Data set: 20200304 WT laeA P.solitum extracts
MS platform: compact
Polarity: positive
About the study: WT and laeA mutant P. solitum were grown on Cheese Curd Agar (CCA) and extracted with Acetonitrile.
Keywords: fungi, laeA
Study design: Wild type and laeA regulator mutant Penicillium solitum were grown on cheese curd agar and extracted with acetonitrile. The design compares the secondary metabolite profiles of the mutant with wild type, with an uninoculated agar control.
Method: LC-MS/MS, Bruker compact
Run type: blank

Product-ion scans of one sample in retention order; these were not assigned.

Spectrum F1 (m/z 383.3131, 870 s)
95.083 6
161.000 7
170.008 9
174.991 6
176.002 9
199.045 6
208.025 7
215.049 6
269.084 6
383.313 100

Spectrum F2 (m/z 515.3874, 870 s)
228.230 6
247.245 5
256.267 20
257.266 32
283.265 14
284.274 21
513.416 9
513.504 15
513.563 7
515.387 100

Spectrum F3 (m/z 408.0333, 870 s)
128.921 53
130.940 37
149.021 8
165.017 18
184.027 8
196.108 11
405.257 13
405.293 10
406.258 100
406.311 18

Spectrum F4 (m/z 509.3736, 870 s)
133.084 6
228.233 17
256.260 77
257.265 7
274.275 9
283.261 71
311.289 5
343.156 6
507.326 10
509.379 100

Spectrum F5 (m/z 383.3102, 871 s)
123.114 7
142.996 7
166.993 4
172.112 4
187.005 5
230.926 5
255.068 5
324.345 4
354.209 5
383.313 100

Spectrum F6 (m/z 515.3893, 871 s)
174.936 3
238.099 7
256.268 12
257.269 11
283.259 10
284.270 16
285.268 5
512.501 3
513.506 19
515.390 100

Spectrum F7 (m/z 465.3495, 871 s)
151.999 3
174.119 3
175.077 3
223.062 4
224.098 3
251.070 3
281.044 3
284.061 3
463.301 22
465.354 100

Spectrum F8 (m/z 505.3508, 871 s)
95.084 5
174.133 11
210.118 7
243.115 5
318.239 9
503.267 6
503.312 8
503.372 12
503.408 9
505.346 100

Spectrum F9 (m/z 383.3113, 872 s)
176.990 2
184.002 2
187.007 3
189.001 2
191.008 2
193.012 2
198.038 2
200.997 2
368.379 2
383.312 100

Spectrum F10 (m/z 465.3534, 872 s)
123.079 3
133.092 3
159.993 3
172.954 3
225.042 3
259.219 3
321.943 3
383.090 3
463.303 14
465.353 100

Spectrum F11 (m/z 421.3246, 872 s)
127.111 9
146.993 9
149.025 14
185.003 10
259.079 11
404.189 12
419.281 72
419.333 9
419.414 10
421.326 100

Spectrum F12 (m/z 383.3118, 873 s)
170.011 1
171.000 1
172.984 1
174.005 1
176.001 1
184.010 1
188.018 1
242.099 1
333.185 1
383.312 100

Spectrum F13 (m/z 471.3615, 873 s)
121.067 3
126.992 2
133.088 1
141.089 2
156.988 2
172.099 2
336.150 2
469.326 2
469.353 5
471.363 100

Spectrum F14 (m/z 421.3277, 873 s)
133.107 18
149.026 24
150.022 14
181.008 14
191.058 14
192.046 12
353.202 18
404.207 34
419.273 81
421.328 100

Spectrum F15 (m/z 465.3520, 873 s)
133.081 4
156.099 4
172.008 3
183.000 4
249.037 4
281.074 3
283.132 4
320.266 3
463.301 29
465.359 100

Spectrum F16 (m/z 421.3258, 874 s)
95.089 15
119.086 15
149.020 19
180.027 15
335.245 14
404.195 27
405.211 20
419.229 27
419.280 79
421.322 100

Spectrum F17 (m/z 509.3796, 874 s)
133.089 5
228.232 8
256.262 62
274.274 7
283.263 48
320.261 5
492.503 5
507.328 15
507.362 6
509.382 100

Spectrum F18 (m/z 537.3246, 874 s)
256.263 100
274.271 14
282.271 14
283.269 20
284.312 16
311.293 44
318.793 14
363.791 17
381.792 15
408.789 14

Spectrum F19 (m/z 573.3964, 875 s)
115.078 7
184.886 7
233.191 11
277.216 10
437.216 7
540.868 7
571.303 13
571.403 15
571.494 10
573.403 100

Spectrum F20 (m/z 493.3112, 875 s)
182.124 2
210.106 2
212.208 2
268.136 2
285.022 2
318.791 2
363.800 2
377.201 2
491.329 2
493.316 100

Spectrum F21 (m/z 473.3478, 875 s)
133.093 1
149.021 2
165.089 2
174.002 1
181.060 1
251.053 1
272.913 1
375.194 1
471.368 17
473.344 100

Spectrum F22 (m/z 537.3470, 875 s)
198.217 14
256.265 100
283.255 34
284.300 47
311.296 84
318.807 15
363.789 23
381.810 18
408.784 34
426.802 19

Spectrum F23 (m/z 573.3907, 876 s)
115.071 13
133.082 19
165.088 14
233.189 23
277.212 32
318.233 13
363.162 13
571.312 17
571.425 68
573.392 100

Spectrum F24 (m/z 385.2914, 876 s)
116.056 5
120.084 6
142.996 3
158.009 3
171.998 3
172.115 3
184.025 5
294.314 5
383.312 68
385.292 100

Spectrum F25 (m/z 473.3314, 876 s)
116.053 10
172.118 9
194.124 8
196.086 10
197.096 8
217.030 9
251.977 7
308.774 7
471.366 100
471.417 21

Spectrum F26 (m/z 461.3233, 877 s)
138.061 6
151.002 7
156.069 7
223.070 6
224.064 8
271.016 7
459.276 8
459.342 25
459.367 22
461.324 100

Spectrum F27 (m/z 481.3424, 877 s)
111.117 45
116.055 100
172.116 79
198.044 53
256.262 35
283.277 38
438.468 73
465.364 70
466.385 36
479.334 47

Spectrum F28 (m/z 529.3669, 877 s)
121.063 4
133.085 4
165.092 5
233.184 5
290.146 4
509.381 4
527.282 5
527.397 15
527.486 3
529.373 100

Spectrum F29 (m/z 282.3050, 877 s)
95.086 100
96.086 20
97.066 54
97.102 61
100.076 60
107.085 45
109.101 33
111.079 33
114.091 30
121.101 34

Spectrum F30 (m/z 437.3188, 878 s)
102.092 26
172.021 25
185.012 29
186.186 32
214.216 27
395.296 32
420.179 100
421.179 41
435.192 45
437.317 92
